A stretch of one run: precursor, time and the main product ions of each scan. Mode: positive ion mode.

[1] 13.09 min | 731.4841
s, above 50% of base peak: m/z 731.481
w, below 10%: m/z 175.131	359.221	389.241	397.319	433.251	476.280	686.697	728.996	729.432

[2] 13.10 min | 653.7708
s, above 50% of base peak: m/z 653.767
m, 10-50%: m/z 117.092
w, below 10%: m/z 108.084	115.075	175.132	234.177	275.139	331.209	447.283	638.407

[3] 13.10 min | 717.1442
s, above 50% of base peak: m/z 717.144
w, below 10%: m/z 117.091	333.185	341.215	349.181	407.223	447.292	592.378	662.440	697.423

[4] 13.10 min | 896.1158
s, above 50% of base peak: m/z 896.113
w, below 10%: m/z 108.083	233.173	375.232	679.457	737.519	854.591	892.927	893.582	893.682

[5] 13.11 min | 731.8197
s, above 50% of base peak: m/z 731.818
w, below 10%: m/z 299.261	313.274	405.228	407.251	651.412	682.786	729.500	730.144	730.223

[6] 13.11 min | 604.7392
s, above 50% of base peak: m/z 604.736
w, below 10%: m/z 162.996	175.133	191.131	313.197	349.259	371.241	447.294	602.396	602.884

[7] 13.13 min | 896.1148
s, above 50% of base peak: m/z 896.113
w, below 10%: m/z 117.091	175.140	505.324	563.383	679.458	707.790	892.935	893.076	894.221

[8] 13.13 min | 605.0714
s, above 50% of base peak: m/z 605.072
w, below 10%: m/z 117.093	133.081	233.173	389.259	505.338	563.378	602.150	602.473	602.889

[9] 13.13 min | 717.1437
s, above 50% of base peak: m/z 717.144
m, 10-50%: m/z 575.503
w, below 10%: m/z 108.086	117.092	177.106	407.221	447.296	621.396	674.940	715.453

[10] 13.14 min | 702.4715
s, above 50% of base peak: m/z 702.467
w, below 10%: m/z 108.086	117.091	166.085	175.133	186.124	319.180	468.279	700.476	700.963

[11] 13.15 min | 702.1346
s, above 50% of base peak: m/z 702.133
w, below 10%: m/z 108.087	195.001	380.242	409.259	421.241	429.289	438.288	497.321	699.450

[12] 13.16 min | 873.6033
s, above 50% of base peak: m/z 873.603
w, below 10%: m/z 115.077	117.089	175.134	176.136	233.173	389.249	447.290	563.367	814.187

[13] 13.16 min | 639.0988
s, above 50% of base peak: m/z 639.094
w, below 10%: m/z 117.093	133.084	255.154	380.265	417.260	447.294	453.280	463.290	603.413

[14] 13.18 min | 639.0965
s, above 50% of base peak: m/z 639.096
w, below 10%: m/z 146.094	186.124	195.143	205.138	366.734	386.243	467.311	505.338	621.416

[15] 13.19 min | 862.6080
s, above 50% of base peak: m/z 175.131	186.124	389.249	447.292	563.367	621.419	679.454	738.517
m, 10-50%: m/z 233.177	505.338

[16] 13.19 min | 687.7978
s, above 50% of base peak: m/z 687.792
m, 10-50%: m/z 233.169
w, below 10%: m/z 117.093	133.083	261.130	331.205	439.781	467.315	551.322	679.458

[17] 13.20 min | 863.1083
s, above 50% of base peak: m/z 117.091	175.132	186.124	389.250	390.251	447.293	505.331	563.376	621.416
m, 10-50%: m/z 331.204

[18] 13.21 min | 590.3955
s, above 50% of base peak: m/z 590.395
w, below 10%: m/z 307.105	389.251	409.271	426.194	433.275	447.293	505.335	516.348	545.364

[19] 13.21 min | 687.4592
s, above 50% of base peak: m/z 687.459
w, below 10%: m/z 175.131	333.185	380.249	389.251	435.259	493.300	505.315	563.380	679.453

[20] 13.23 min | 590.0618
s, above 50% of base peak: m/z 590.061
w, below 10%: m/z 176.135	389.247	429.275	438.282	448.290	451.248	505.327	563.379	587.407

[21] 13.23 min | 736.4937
s, above 50% of base peak: m/z 736.489
w, below 10%: m/z 115.073	175.132	407.222	411.251	447.279	491.316	607.394	711.444	733.495

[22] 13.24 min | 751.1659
s, above 50% of base peak: m/z 751.167
w, below 10%: m/z 133.085	237.168	581.333	697.776	702.463	748.244	748.523	748.814	748.998

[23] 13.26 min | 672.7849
s, above 50% of base peak: m/z 672.780
m, 10-50%: m/z 357.273
w, below 10%: m/z 108.085	157.098	157.126	166.125	175.131	355.260	563.372	622.419

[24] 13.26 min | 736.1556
s, above 50% of base peak: m/z 736.155
m, 10-50%: m/z 157.121	389.243	734.519
w, below 10%: m/z 117.091	359.726	425.759	512.314	732.491	733.732

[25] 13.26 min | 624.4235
s, above 50% of base peak: m/z 622.028
m, 10-50%: m/z 540.003
w, below 10%: m/z 393.971	413.975	415.973	475.994	477.988	541.010	558.018	624.418

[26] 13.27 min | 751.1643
s, above 50% of base peak: m/z 751.167
m, 10-50%: m/z 186.124	748.257	748.504	748.737	749.011
w, below 10%: m/z 117.092	175.128	177.106	561.346

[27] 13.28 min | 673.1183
s, above 50% of base peak: m/z 673.116
m, 10-50%: m/z 357.278
w, below 10%: m/z 133.084	157.121	265.253	355.264	358.281	447.294	619.394	670.462

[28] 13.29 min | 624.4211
s, above 50% of base peak: m/z 622.029
m, 10-50%: m/z 540.005	624.418
w, below 10%: m/z 393.970	413.973	415.968	455.986	475.994	477.989	558.012

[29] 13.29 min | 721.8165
s, above 50% of base peak: m/z 721.817
w, below 10%: m/z 108.085	133.088	175.136	186.121	197.116	305.162	548.341	668.454	719.495

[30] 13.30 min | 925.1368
s, above 50% of base peak: m/z 925.135
w, below 10%: m/z 117.091	157.120	175.131	433.284	549.363	563.378	679.451	754.997	795.551

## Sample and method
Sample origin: Homo sapiens
Acquired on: maXis
Material: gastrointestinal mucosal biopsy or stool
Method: aqueous extract, maXis
Project: Human dataset
